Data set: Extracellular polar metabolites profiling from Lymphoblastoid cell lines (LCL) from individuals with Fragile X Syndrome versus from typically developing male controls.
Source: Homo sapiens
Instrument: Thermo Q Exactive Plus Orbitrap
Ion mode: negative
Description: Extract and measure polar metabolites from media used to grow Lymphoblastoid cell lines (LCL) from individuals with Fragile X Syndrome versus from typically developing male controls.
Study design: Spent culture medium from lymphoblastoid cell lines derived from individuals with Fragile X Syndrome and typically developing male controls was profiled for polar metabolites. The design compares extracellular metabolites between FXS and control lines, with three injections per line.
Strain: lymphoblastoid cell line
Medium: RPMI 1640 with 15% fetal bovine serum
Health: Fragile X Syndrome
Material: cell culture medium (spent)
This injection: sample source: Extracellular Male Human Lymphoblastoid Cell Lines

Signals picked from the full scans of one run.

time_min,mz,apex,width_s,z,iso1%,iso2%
0.60,168.077,5.0e4,23,-,-,-
0.67,162.892,6.5e4,53,-,-,-
0.72,194.056,5.6e4,20,-,-,-
0.74,137.054,5.5e4,44,-,-,-
0.74,135.044,4.6e4,16,-,-,-
0.77,107.037,1.3e5,6,-,-,-
0.77,102.055,5.7e4,28,-,-,-
0.77,154.025,5.7e4,12,-,-,-
0.77,192.077,5.6e4,19,-,-,-
0.77,92.994,5.1e4,26,-,-,-
0.79,136.998,8.7e4,9,-,-,-
0.82,97.003,1.1e5,44,-,-,-
0.82,174.041,7.4e4,28,-,-,-
0.82,170.071,6.7e4,25,-,-,-
0.82,121.003,6.1e4,39,-,-,-
0.82,174.030,4.8e4,20,-,-,-
0.82,124.039,4.7e4,9,-,-,-
0.84,76.987,6.0e4,6,-,-,-
0.84,146.024,5.0e4,76,-,-,-
0.84,109.051,4.6e4,10,-,-,-
0.84,182.056,4.6e4,6,-,-,-
0.87,215.057,7.0e4,10,-,-,-
0.87,129.045,5.2e4,10,-,-,-
0.87,116.070,4.9e4,20,-,-,-
0.87,145.059,4.7e4,15,-,-,-
0.89,106.043,9.4e4,28,-,-,-
0.89,146.046,9.3e4,35,-,-,-
0.89,131.060,7.0e4,39,-,-,-
0.89,219.088,6.7e4,88,-,-,-
0.89,176.065,6.4e4,19,-,-,-
0.89,141.020,6.3e4,9,-,-,-
0.89,124.014,5.9e4,70,-,-,-
0.89,190.081,5.1e4,16,-,-,-
0.89,179.093,4.7e4,20,-,-,-
0.96,126.055,4.7e4,9,-,-,-
0.99,187.073,8.9e4,63,-,-,-
0.99,189.089,8.4e4,20,-,-,-
0.99,106.036,8.4e4,19,-,-,-
0.99,109.003,6.1e4,32,-,-,-
0.99,186.041,6.0e4,39,-,-,-
0.99,215.104,6.0e4,35,-,-,-
0.99,124.059,5.4e4,35,-,-,-
0.99,120.032,4.7e4,6,-,-,-
1.01,136.998,7.5e4,12,-,-,-
1.01,187.081,7.2e4,70,-,-,-
1.01,192.077,6.1e4,31,-,-,-
1.04,334.896,5.0e4,105,-,-,-
1.09,136.998,1.1e5,6,-,-,-
1.09,106.043,8.7e4,22,-,-,-
1.09,180.041,6.1e4,55,-,-,-
1.09,139.061,5.8e4,44,-,-,-
1.09,182.056,5.4e4,10,-,-,-
1.09,175.025,5.3e4,53,-,-,-
1.09,199.081,5.0e4,66,-,-,-
1.09,83.032,5.0e4,26,-,-,-
1.09,110.071,5.0e4,10,-,-,-
1.11,153.066,6.5e4,74,-,-,-
1.11,163.069,4.7e4,34,-,-,-
1.18,186.067,6.2e4,18,-,-,-
1.18,151.070,5.8e4,63,-,-,-
1.18,199.098,5.5e4,20,-,-,-
1.18,84.044,5.1e4,53,-,-,-
1.21,117.020,2.0e5,38,-,-,-
1.21,160.070,7.5e4,55,-,-,-
1.21,164.057,5.8e4,39,-,-,-
1.21,215.057,5.7e4,12,-,-,-
1.21,197.057,5.6e4,20,-,-,-
1.21,99.055,4.7e4,23,-,-,-
1.23,116.070,5.1e4,57,-,-,-
1.23,171.030,4.9e4,7,-,-,-
1.23,126.055,4.9e4,7,-,-,-
1.23,163.050,4.8e4,12,-,-,-
1.23,176.093,4.6e4,16,-,-,-
1.23,194.056,4.6e4,7,-,-,-
1.33,117.020,1.7e5,10,-,-,-
1.33,82.953,5.1e4,25,-,-,-
1.33,215.104,5.1e4,19,-,-,-
1.33,182.056,4.8e4,9,-,-,-
1.38,106.037,6.1e4,6,-,-,-
1.38,178.072,5.8e4,6,-,-,-
1.38,179.093,5.5e4,6,-,-,-
1.40,136.998,7.3e4,7,-,-,-
1.47,83.032,5.9e4,7,-,-,-
1.47,121.003,5.4e4,10,-,-,-
1.50,107.037,1.3e5,7,-,-,-
1.50,92.994,5.2e4,32,-,-,-
1.50,216.052,5.2e4,17,-,-,-
1.55,117.020,1.7e5,9,-,-,-
1.55,119.043,9.3e4,9,-,-,-
1.55,188.082,5.9e4,6,-,-,-
1.55,175.098,5.8e4,7,-,-,-
1.55,145.059,5.3e4,12,-,-,-
1.55,178.073,5.3e4,10,-,-,-
1.55,168.077,5.1e4,7,-,-,-
1.55,141.020,5.0e4,6,-,-,-
1.57,122.054,4.9e4,18,-,-,-
1.62,136.998,7.5e4,15,-,-,-
1.67,188.939,5.9e4,104,-,-,-
1.67,71.012,4.7e4,23,-,-,-
1.69,117.019,2.0e5,9,-,-,-
1.69,197.057,5.7e4,16,-,-,-
1.69,96.976,4.6e4,7,-,-,-
1.72,115.014,1.1e5,31,-,-,-
1.72,167.057,7.4e4,70,-,-,-
1.72,207.088,7.1e4,33,-,-,-
1.72,181.051,6.7e4,19,-,-,-
1.72,189.089,6.4e4,15,-,-,-
1.72,164.065,6.4e4,88,-,-,-
1.72,151.069,6.3e4,12,-,-,-
1.72,199.098,5.5e4,18,-,-,-
1.72,199.081,5.3e4,23,-,-,-
1.72,162.892,5.3e4,18,-,-,-
1.72,123.038,4.6e4,12,-,-,-
1.77,134.912,6.9e4,38,-,-,-
1.79,117.019,2.0e5,6,-,-,-
1.79,106.036,8.9e4,10,-,-,-
1.79,119.035,8.2e4,23,-,-,-
1.79,84.019,7.3e4,20,-,-,-
1.79,109.003,6.6e4,16,-,-,-
1.79,76.987,6.5e4,7,-,-,-
1.79,152.082,5.4e4,10,-,-,-
1.79,119.048,5.1e4,9,-,-,-
1.79,164.057,5.1e4,10,-,-,-
1.79,112.003,5.0e4,18,-,-,-
1.79,124.014,4.8e4,13,-,-,-
1.82,154.061,8.1e4,86,-,-,-
1.82,106.043,7.8e4,9,-,-,-
1.82,96.044,5.8e4,26,-,-,-
1.84,194.905,4.1e5,117,-,-,-
1.84,280.135,2.3e5,8,-,-,-
1.84,332.174,7.5e4,12,-,-,-
1.84,279.127,5.3e4,4,-,-,-
1.84,272.120,3.5e5,7,2,23,-
1.84,274.125,3.0e5,8,2,29,-
1.84,287.143,3.0e5,8,2,26,-
1.86,136.998,8.9e4,13,-,-,-
1.86,547.262,7.8e4,10,1,33,-
1.86,260.109,5.5e4,8,-,-,-
1.86,146.024,5.1e4,15,-,-,-
1.87,266.120,1.8e5,8,2,30,-
1.89,281.125,1.5e5,10,2,29,-
1.89,280.117,9.6e4,8,-,-,-
1.89,222.093,8.7e4,8,-,-,-
1.89,280.637,7.9e4,8,-,-,-
1.89,239.148,7.5e4,6,-,-,-
1.89,214.109,6.5e4,25,-,-,-
1.89,195.905,6.4e4,104,-,-,-
1.89,137.054,6.0e4,32,-,-,-
1.89,195.067,5.7e4,52,-,-,-
1.89,92.013,5.7e4,82,-,-,-
1.89,122.054,5.4e4,10,-,-,-
1.89,129.045,5.0e4,9,-,-,-
1.89,272.883,4.7e4,9,-,-,-
1.89,465.289,1.1e5,10,1,31,-
1.89,417.211,1.0e5,9,1,30,-
1.89,421.227,5.3e4,10,-,-,-
1.91,225.133,1.0e5,9,2,37,-
1.91,131.060,6.6e4,22,-,-,-
1.91,192.077,6.4e4,17,-,-,-
1.91,114.055,6.1e4,61,-,-,-
1.91,170.071,5.8e4,10,-,-,-
1.91,307.195,5.4e4,9,-,-,-
1.91,194.056,5.3e4,28,-,-,-
1.91,321.211,5.2e4,9,-,-,-
1.92,309.174,1.2e5,9,1,20,-
1.92,467.305,8.7e4,9,1,23,-
1.92,381.232,4.7e4,9,-,-,-
1.94,161.913,1.1e5,30,-,-,-
1.94,279.164,9.8e4,7,-,-,-
1.94,258.104,7.1e4,9,-,-,-
1.94,353.200,7.0e4,10,1,23,-
1.94,337.205,5.8e4,9,-,-,-
1.94,243.899,5.7e4,12,-,-,-
1.94,323.169,5.3e4,10,-,-,-
1.94,230.090,5.0e4,7,-,-,-
1.94,331.264,2.5e5,9,1,29,-
1.94,309.280,1.1e5,9,1,23,-
1.94,295.264,8.4e4,9,-,-,-
1.94,333.280,7.3e4,9,1,36,-
1.94,357.280,5.8e4,10,-,-,-
1.94,309.153,5.2e4,9,-,-,-
1.94,307.158,4.7e4,7,-,-,-
1.96,305.249,4.4e5,7,1,20,-
1.96,329.249,3.8e5,8,1,27,-
1.96,307.264,1.5e5,7,1,18,-
1.96,136.891,7.1e4,30,-,-,-
1.96,262.095,6.3e4,9,-,-,-
1.96,267.109,5.0e4,7,-,-,-
1.96,293.249,4.9e4,7,-,-,-
1.96,359.296,4.8e4,9,-,-,-
1.96,301.217,5.8e4,7,-,-,-
1.96,347.259,5.1e4,10,-,-,-
1.98,269.249,3.3e5,9,1,20,-
1.98,269.131,1.3e5,7,1,16,-
1.98,189.104,1.1e5,7,-,-,-
1.98,277.217,9.8e4,7,-,-,-
1.98,215.068,7.5e4,13,-,-,-
1.98,219.088,6.6e4,6,-,-,-
1.98,181.051,6.6e4,9,-,-,-
1.98,149.071,5.4e4,16,-,-,-
